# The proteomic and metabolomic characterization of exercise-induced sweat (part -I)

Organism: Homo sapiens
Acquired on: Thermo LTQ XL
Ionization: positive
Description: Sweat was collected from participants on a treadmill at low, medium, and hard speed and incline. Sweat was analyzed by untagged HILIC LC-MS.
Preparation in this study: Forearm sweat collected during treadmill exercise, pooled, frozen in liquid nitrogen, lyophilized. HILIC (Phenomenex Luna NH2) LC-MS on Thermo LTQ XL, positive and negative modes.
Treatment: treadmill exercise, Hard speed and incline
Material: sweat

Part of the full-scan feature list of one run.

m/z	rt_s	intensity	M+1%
87.091	159	1.1e5	-
75.100	163	8.6e4	-
87.091	164	1.1e5	-
124.087	164	1.3e5	-
217.104	167	1.1e5	-
87.092	168	9.9e4	-
90.055	169	1.1e5	-
195.123	172	1.3e5	-
120.080	174	1.2e5	-
61.039	174	1.1e5	-
353.122	177	1.3e5	-
61.039	178	8.8e4	-
90.055	181	1.1e5	-
74.060	181	1.3e5	-
61.039	183	1.0e5	-
87.092	186	1.1e5	-
166.086	188	1.3e5	-
61.039	189	1.0e5	-
90.055	189	9.4e4	-
87.091	190	1.1e5	-
90.055	191	1.1e5	-
61.039	192	9.5e4	-
72.080	193	1.0e5	-
87.091	194	1.2e5	-
90.055	195	1.2e5	-
92.110	195	1.1e5	-
61.039	195	1.1e5	-
90.055	197	8.2e4	-
74.060	198	1.1e5	-
73.076	199	8.8e4	-
87.092	200	1.3e5	-
124.087	202	1.1e5	-
125.938	203	1.1e5	-
61.039	203	9.4e4	-
83.060	205	9.6e4	-
92.110	206	9.3e4	-
427.163	207	1.1e5	-
90.055	208	1.2e5	-
86.096	209	1.1e5	-
61.039	209	8.4e4	-
124.086	210	1.1e5	-
90.055	213	9.6e4	-
72.081	213	8.9e4	-
61.039	214	1.0e5	-
90.054	221	9.7e4	-
176.114	223	1.0e5	-
176.113	225	9.3e4	-
112.895	228	1.3e5	-
112.895	232	1.1e5	-
74.060	233	1.1e5	-
90.055	235	1.2e5	-
72.080	235	1.2e5	-
61.039	236	1.0e5	-
112.895	241	1.2e5	-
124.087	248	1.0e5	-
90.055	251	1.3e5	-
86.096	253	9.6e4	-
90.055	254	9.1e4	-
105.042	254	1.3e5	-
90.055	255	8.7e4	-
87.091	259	8.3e4	-
90.055	260	1.3e5	-
72.080	261	1.1e5	-
86.096	262	1.0e5	-
74.060	263	1.3e5	-
90.055	265	1.1e5	-
86.097	265	8.8e4	-
74.060	266	1.1e5	-
74.060	268	1.1e5	-
124.087	268	1.1e5	-
270.979	272	1.2e5	-
431.918	275	1.3e5	-
122.084	282	1.3e5	-
64.027	284	1.3e5	-
124.100	286	1.0e5	-
242.925	286	1.0e5	-
64.026	287	1.3e5	-
115.086	290	1.1e5	-
64.006	291	1.3e5	-
124.100	294	1.1e5	-
87.091	297	1.2e5	-
242.925	297	1.3e5	-
124.100	301	1.2e5	-
186.858	301	1.2e5	-
87.091	303	1.3e5	-
186.882	303	1.3e5	-
122.084	304	1.3e5	-
72.080	307	9.6e4	-
90.091	313	1.0e5	-
124.087	313	9.7e4	-
195.122	315	1.0e5	-
125.076	316	1.3e5	-
164.029	317	1.1e5	-
125.076	322	1.1e5	-
186.871	324	1.3e5	-
195.121	325	1.2e5	-
90.091	325	1.2e5	-
115.087	325	9.1e4	-
124.087	325	8.9e4	-
122.084	325	8.3e4	-
124.100	325	9.5e4	-
120.065	326	1.2e5	-
106.045	327	9.2e4	-
120.065	329	1.3e5	-
83.060	330	1.1e5	-
86.096	330	9.2e4	-
186.892	334	1.2e5	-
72.081	334	1.1e5	-
113.107	335	1.1e5	-
81.988	336	1.2e5	-
75.100	337	1.1e5	-
72.080	337	9.5e4	-
81.987	339	1.3e5	-
72.081	341	1.3e5	-
75.100	341	1.3e5	-
124.087	341	1.0e5	-
90.091	341	1.2e5	-
122.084	346	1.1e5	-
81.988	347	1.3e5	-
90.091	348	1.2e5	-
72.080	350	1.2e5	-
124.086	352	9.1e4	-
217.105	352	9.7e4	-
72.080	353	1.1e5	-
75.100	353	1.1e5	-
79.043	357	1.2e5	-
65.019	363	1.3e5	-
86.096	364	1.1e5	-
83.060	364	1.1e5	-
76.039	369	1.3e5	-
86.096	370	1.1e5	-
73.075	370	1.0e5	-
65.019	370	1.1e5	-
76.039	371	1.3e5	-
72.081	373	1.3e5	-
86.096	374	1.1e5	-
86.096	375	1.1e5	-
124.087	375	1.3e5	-
73.076	375	1.2e5	-
217.103	379	8.8e4	-
124.087	382	1.3e5	-
217.105	384	1.3e5	-
124.087	390	1.2e5	-
73.076	394	1.3e5	-
76.039	397	8.7e4	-
124.100	397	9.7e4	-
83.060	412	1.2e5	-
72.080	414	1.2e5	-
83.060	415	1.2e5	-
212.149	417	1.1e5	-
73.076	428	1.2e5	-
217.104	430	1.3e5	-
217.104	435	1.3e5	-
83.060	437	9.8e4	-
217.103	438	1.2e5	-
124.086	448	1.2e5	-
213.099	451	1.2e5	-
124.087	452	1.3e5	-
155.126	457	1.2e5	-
212.149	462	1.2e5	-
139.119	469	1.3e5	-
124.087	471	1.2e5	-
217.105	473	1.2e5	-
83.060	473	1.2e5	-
139.118	482	1.3e5	-
124.086	484	1.3e5	-
139.119	492	1.1e5	-
73.076	503	1.2e5	-
139.118	543	1.3e5	-
102.127	544	1.2e5	-
73.076	575	1.2e5	-
75.099	587	1.3e5	-
171.149	633	1.3e5	-
150.058	650	1.2e5	-
115.086	658	1.3e5	-
75.100	667	1.3e5	-
92.110	715	1.3e5	-
94.062	743	1.3e5	-
90.091	761	1.3e5	-
166.086	762	1.1e5	-
83.060	771	1.1e5	-
72.081	773	1.3e5	-
87.091	775	1.2e5	-
72.080	776	1.3e5	-
73.076	777	1.2e5	-
102.127	784	1.2e5	-
105.042	789	1.3e5	-
124.087	796	1.3e5	-
83.060	796	1.3e5	-
105.042	801	1.3e5	-
90.091	803	1.3e5	-
76.039	803	1.1e5	-
83.060	805	1.2e5	-
73.076	805	1.1e5	-
72.081	806	1.3e5	-
73.076	809	1.3e5	-
122.084	812	1.2e5	-
73.076	812	1.0e5	-
90.091	816	1.2e5	-
73.076	817	1.1e5	-
